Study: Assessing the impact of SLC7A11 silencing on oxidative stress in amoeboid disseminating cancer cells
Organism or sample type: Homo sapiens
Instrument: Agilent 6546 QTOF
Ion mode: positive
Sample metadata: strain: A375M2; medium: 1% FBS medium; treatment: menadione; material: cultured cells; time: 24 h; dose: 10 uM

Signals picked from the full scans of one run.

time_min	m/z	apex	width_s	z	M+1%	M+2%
10.54	1157.491	5.1e3	7	-	-	-
10.56	1073.936	7.4e3	12	-	-	-
10.56	1157.634	6.4e3	8	-	-	-
10.57	1080.324	5.8e3	7	-	-	-
10.59	1080.528	6.1e3	6	-	-	-
10.62	655.233	9.5e3	7	-	-	-
10.62	439.226	7.2e3	5	-	-	-
10.64	414.127	6.2e3	6	-	-	-
10.64	269.110	5.5e3	13	-	-	-
10.64	110.007	5.5e3	20	-	-	-
10.64	589.306	5.5e3	5	2	60	-
10.67	789.439	2.6e4	6	1	46	-
10.67	701.487	1.0e4	5	-	-	-
10.69	158.025	1.1e4	15	-	-	-
10.69	295.112	1.1e4	8	-	-	-
10.69	201.067	7.5e3	14	-	-	-
10.69	353.155	7.4e3	10	-	-	-
10.69	761.989	5.9e3	11	-	-	-
10.69	181.095	5.3e3	5	-	-	-
10.69	623.974	5.2e3	11	-	-	-
10.69	314.168	5.1e3	7	-	-	-
10.71	184.041	9.3e3	13	-	-	-
10.71	366.076	8.8e3	14	-	-	-
10.71	202.051	7.2e3	14	-	-	-
10.71	611.317	5.2e3	9	-	-	-
10.72	370.095	2.1e4	6	-	-	-
10.72	326.128	2.0e4	6	1	26	-
10.72	328.111	8.8e3	13	-	-	-
10.72	521.304	7.5e3	4	-	-	-
10.72	386.134	6.2e3	6	-	-	-
10.74	291.092	2.8e4	6	1	17	-
10.74	460.250	2.4e4	5	1	34	-
10.74	141.064	6.9e3	5	-	-	-
10.74	305.108	6.5e3	5	-	-	-
10.74	341.099	6.2e3	5	-	-	-
10.76	395.103	3.1e4	14	-	-	-
10.76	471.056	2.9e4	6	1	17	-
10.76	416.082	2.4e4	15	1	26	-
10.76	295.094	2.3e4	6	1	17	-
10.76	833.464	2.1e4	5	1	47	-
